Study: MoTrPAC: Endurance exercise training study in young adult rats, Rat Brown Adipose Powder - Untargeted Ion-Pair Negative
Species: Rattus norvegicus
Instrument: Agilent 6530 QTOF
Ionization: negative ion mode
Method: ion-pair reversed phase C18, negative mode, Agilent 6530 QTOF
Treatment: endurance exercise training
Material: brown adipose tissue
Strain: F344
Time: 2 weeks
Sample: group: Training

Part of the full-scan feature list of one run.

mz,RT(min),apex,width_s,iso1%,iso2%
725.116,11.81,9.6e3,8,59,-
485.334,11.81,2.9e3,9,-,-
339.302,11.84,1.1e4,8,25,-
822.133,11.84,5.3e3,6,33,-
259.001,11.84,2.8e3,14,-,-
316.921,11.91,7.8e3,42,-,-
244.986,11.92,6.3e3,10,-,-
864.179,11.94,2.6e3,9,38,-
276.993,11.97,2.3e3,7,-,-
996.741,11.99,5.1e3,24,-,-
343.260,11.99,5.1e3,8,26,-
180.990,11.99,3.1e3,10,-,-
357.312,12.02,4.1e3,6,24,-
880.175,12.02,2.4e3,6,43,-
826.786,12.04,5.9e3,32,-,-
1081.719,12.04,4.5e3,29,12,-
656.831,12.06,8.2e3,32,-,-
486.876,12.06,7.9e3,36,-,-
401.899,12.06,7.9e3,35,-,-
571.854,12.06,7.8e3,34,-,-
741.809,12.06,7.3e3,31,-,-
911.764,12.06,5.5e3,27,-,-
1166.696,12.06,3.5e3,23,-,-
432.272,12.11,7.4e3,8,24,-
141.017,12.12,4.1e3,10,-,-
143.992,12.12,3.7e3,22,-,-
305.023,12.12,2.8e3,13,-,-
381.011,12.14,6.6e3,13,-,-
463.016,12.14,5.7e3,8,20,-
387.028,12.14,2.5e3,11,-,-
468.963,12.14,2.4e3,10,-,-
858.130,12.16,7.4e3,6,34,-
301.982,12.16,5.1e3,9,-,-
456.999,12.16,4.1e3,8,28,-
465.988,12.16,3.7e3,10,-,-
770.200,12.16,2.3e3,6,-,-
937.090,12.16,2.3e3,5,34,-
219.978,12.17,1.1e4,9,10,-
374.994,12.17,7.7e3,7,17,-
377.968,12.17,4.8e3,7,-,-
383.985,12.17,4.5e3,13,-,-
380.942,12.17,2.8e3,8,-,-
299.007,12.19,8.7e3,10,11,11
222.953,12.19,7.2e3,12,-,-
474.843,12.19,3.0e3,11,-,-
459.971,12.19,2.7e3,9,-,-
559.820,12.21,3.5e3,11,-,-
729.775,12.21,3.3e3,15,-,-
243.900,12.21,2.9e3,12,-,-
310.905,12.22,7.0e3,16,-,-
644.799,12.22,4.0e3,13,-,-
984.708,12.22,2.8e3,20,-,-
389.865,12.22,2.2e3,8,-,-
395.883,12.24,8.5e3,19,-,-
480.860,12.24,5.0e3,21,-,-
389.242,12.26,3.8e3,9,39,-
814.753,12.26,3.3e3,18,-,-
424.053,12.26,2.6e3,5,-,-
234.978,12.26,2.2e3,10,-,-
565.838,12.27,5.3e3,39,-,-
430.329,12.31,4.0e3,6,31,-
242.177,12.31,3.5e3,5,-,-
386.231,12.31,2.7e3,6,-,-
650.815,12.32,5.1e3,34,-,-
276.993,12.32,2.7e3,8,-,-
735.792,12.34,5.0e3,49,-,-
210.150,12.36,7.2e3,5,-,-
408.057,12.37,4.7e3,6,-,-
343.261,12.37,2.8e3,7,-,-
905.747,12.39,3.3e3,51,-,-
872.146,12.46,6.1e3,8,39,14
1009.104,12.46,2.6e3,7,-,-
1094.082,12.46,2.4e3,8,-,-
414.261,12.47,1.1e4,5,23,-
924.126,12.47,3.6e3,6,29,-
918.108,12.47,2.6e3,5,-,-
748.155,12.47,2.6e3,5,-,-
1003.085,12.47,2.6e3,6,25,-
903.076,12.47,2.3e3,6,-,-
481.018,12.51,2.8e3,13,28,-
820.770,12.57,4.3e3,55,-,-
990.725,12.57,3.5e3,45,-,-
373.012,12.57,2.3e3,39,-,-
294.984,12.59,2.6e3,7,-,-
1160.680,12.59,2.4e3,39,-,-
230.987,12.59,2.2e3,8,-,-
447.024,12.62,2.4e3,32,-,-
514.285,12.64,8.6e3,6,35,-
527.034,12.64,2.9e3,9,-,-
599.263,12.64,2.3e3,6,-,-
481.024,12.66,2.3e3,10,-,-
484.375,12.66,2.3e3,6,-,-
454.050,12.67,3.4e3,5,-,-
509.032,12.67,2.7e3,21,-,-
274.112,12.67,2.4e3,4,-,-
387.024,12.67,2.4e3,44,-,-
161.914,12.69,3.1e3,33,-,-
449.021,12.69,2.8e3,32,-,-
533.025,12.69,2.3e3,10,-,-
455.027,12.71,3.5e3,5,-,-
541.038,12.71,2.5e3,22,-,-
435.018,12.71,2.3e3,22,-,-
423.010,12.72,4.2e3,43,-,-
591.042,12.72,2.7e3,6,-,-
391.005,12.72,2.6e3,24,-,-
515.033,12.72,2.4e3,22,-,-
495.028,12.74,2.8e3,31,-,-
1075.702,12.74,2.8e3,56,-,-
603.031,12.74,2.2e3,7,-,-
329.191,12.76,8.3e3,7,-,-
392.186,12.76,6.3e3,6,42,-
330.194,12.76,4.2e3,7,-,-
405.018,12.76,2.6e3,33,-,-
499.020,12.76,2.4e3,32,-,-
461.024,12.76,2.3e3,28,-,-
613.020,12.76,2.3e3,16,-,-
437.020,12.77,3.1e3,46,-,-
469.027,12.81,3.9e3,39,-,-
475.026,12.82,2.5e3,32,-,-
687.032,12.82,2.4e3,11,-,-
864.181,12.84,1.1e4,6,38,13
62.988,12.84,2.8e3,16,-,-
653.033,12.84,2.3e3,15,-,-
886.162,12.86,3.9e3,7,-,-
631.018,12.86,3.0e3,15,-,-
525.028,12.86,2.7e3,20,-,-
663.021,12.86,2.7e3,8,-,-
575.032,12.86,2.5e3,15,56,-
509.028,12.86,2.5e3,22,-,-
561.033,12.87,3.1e3,13,-,-
567.030,12.89,2.4e3,11,-,-
403.013,12.89,2.3e3,23,-,-
400.246,12.91,2.4e3,5,-,-
483.023,12.92,3.0e3,25,-,-
623.041,12.92,2.7e3,23,-,-
471.022,12.92,2.6e3,10,-,-
417.015,12.92,2.5e3,25,-,-
599.021,12.96,2.9e3,8,-,-
465.016,12.96,2.7e3,6,-,-
611.028,12.97,3.1e3,21,-,-
687.034,12.97,2.8e3,6,-,-
479.019,12.97,2.7e3,11,-,-
477.023,12.97,2.4e3,21,-,-
753.041,12.97,2.3e3,15,-,-
533.032,12.99,3.3e3,19,-,-
773.035,12.99,2.9e3,12,-,-
461.017,12.99,2.4e3,27,-,-
429.019,12.99,2.4e3,5,-,-
717.036,12.99,2.3e3,12,-,-
558.328,13.01,5.2e3,6,36,-
428.277,13.01,3.7e3,5,-,-
703.034,13.01,3.3e3,19,-,-
559.034,13.01,3.2e3,37,-,-
435.013,13.01,2.4e3,22,-,-
471.015,13.01,2.2e3,14,-,-
687.045,13.02,2.8e3,7,-,-
481.019,13.02,2.8e3,24,-,-
541.029,13.02,2.7e3,16,54,-
525.031,13.02,2.6e3,9,-,-
499.021,13.04,2.8e3,13,-,-
391.004,13.04,2.7e3,37,-,-
585.032,13.06,3.0e3,12,-,-
529.029,13.07,3.7e3,30,-,-
143.108,13.09,6.0e3,5,-,-
455.016,13.09,3.8e3,34,-,-
513.026,13.09,3.8e3,32,-,-
577.031,13.09,3.3e3,27,-,-
441.009,13.09,2.9e3,35,-,-
795.048,13.09,2.9e3,15,-,-
523.025,13.09,2.8e3,25,-,-
343.260,13.09,2.2e3,6,-,-
401.338,13.11,4.8e3,5,-,-
517.017,13.11,4.7e3,63,-,-
463.020,13.11,2.8e3,51,-,-
546.030,13.11,2.2e3,25,-,-
251.096,13.12,9.9e3,5,-,-
385.270,13.12,5.0e3,6,-,-
509.019,13.12,3.3e3,29,-,-
664.026,13.12,2.3e3,7,-,-
507.022,13.14,2.9e3,10,-,-
461.014,13.14,2.4e3,10,-,-
421.013,13.14,2.4e3,34,-,-
628.041,13.14,2.4e3,8,-,-
431.020,13.14,2.2e3,25,-,-
498.289,13.15,7.1e3,6,42,-
519.024,13.15,4.8e3,48,41,-
497.022,13.15,3.3e3,29,-,-
489.021,13.15,2.9e3,9,-,-
527.219,13.15,2.8e3,4,-,-
465.018,13.15,2.8e3,19,-,-
459.010,13.15,2.5e3,27,-,-
413.008,13.15,2.4e3,22,-,-
378.154,13.17,5.2e3,5,-,-
505.014,13.17,4.6e3,47,-,-
487.020,13.17,4.4e3,50,-,-
771.038,13.17,4.3e3,17,-,-
707.032,13.17,3.7e3,18,-,-
501.026,13.17,3.7e3,39,-,-
375.179,13.17,3.6e3,4,-,-
543.031,13.17,3.4e3,25,53,-
